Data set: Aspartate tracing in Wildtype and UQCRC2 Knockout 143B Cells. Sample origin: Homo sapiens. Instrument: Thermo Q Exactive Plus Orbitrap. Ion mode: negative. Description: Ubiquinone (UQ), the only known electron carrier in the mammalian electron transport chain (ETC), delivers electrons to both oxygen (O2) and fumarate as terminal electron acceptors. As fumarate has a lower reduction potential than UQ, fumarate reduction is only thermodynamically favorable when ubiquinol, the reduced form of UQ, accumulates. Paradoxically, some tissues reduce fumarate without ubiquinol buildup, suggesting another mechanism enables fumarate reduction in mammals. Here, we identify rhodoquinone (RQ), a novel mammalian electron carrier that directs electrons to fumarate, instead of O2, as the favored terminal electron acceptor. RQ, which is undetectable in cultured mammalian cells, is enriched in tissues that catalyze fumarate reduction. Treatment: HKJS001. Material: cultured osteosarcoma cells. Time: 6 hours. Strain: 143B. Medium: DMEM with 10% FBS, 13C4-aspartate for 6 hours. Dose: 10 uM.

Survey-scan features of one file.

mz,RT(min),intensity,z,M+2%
98.948,2.10,4.1e4,-,-
283.251,2.10,3.0e4,-,-
283.258,2.12,5.5e4,-,-
108.044,2.12,4.2e4,-,-
228.160,2.12,3.8e4,-,-
229.107,2.12,3.7e4,-,-
129.037,2.12,3.5e4,-,-
291.145,2.12,3.2e4,-,-
301.121,2.12,2.8e4,-,-
422.156,2.12,2.5e4,-,-
390.170,2.12,3.2e4,-,-
514.324,2.12,2.3e4,1,-
188.038,2.14,4.9e4,-,-
88.003,2.14,4.4e4,-,-
431.228,2.14,3.3e4,-,-
360.239,2.14,2.7e4,-,-
187.107,2.14,2.7e4,-,-
105.988,2.14,2.6e4,-,-
198.113,2.14,2.3e4,-,-
255.114,2.15,5.0e4,1,-
215.092,2.17,5.7e4,-,-
165.054,2.17,4.3e4,-,-
96.976,2.17,3.5e4,-,-
93.030,2.17,3.2e4,-,-
142.094,2.17,2.9e4,-,-
186.084,2.17,2.8e4,-,-
237.134,2.17,2.6e4,-,-
241.108,2.17,2.5e4,-,-
191.107,2.17,2.4e4,-,-
300.181,2.17,8.6e4,1,-
458.203,2.17,2.5e4,-,-
112.984,2.19,2.0e5,-,-
132.867,2.19,1.0e5,-,-
214.144,2.19,4.6e4,-,-
99.924,2.19,4.4e4,-,-
125.899,2.19,4.2e4,-,-
315.181,2.19,3.4e4,-,-
243.159,2.19,3.0e4,-,-
385.209,2.19,2.9e4,-,-
417.213,2.19,2.7e4,-,-
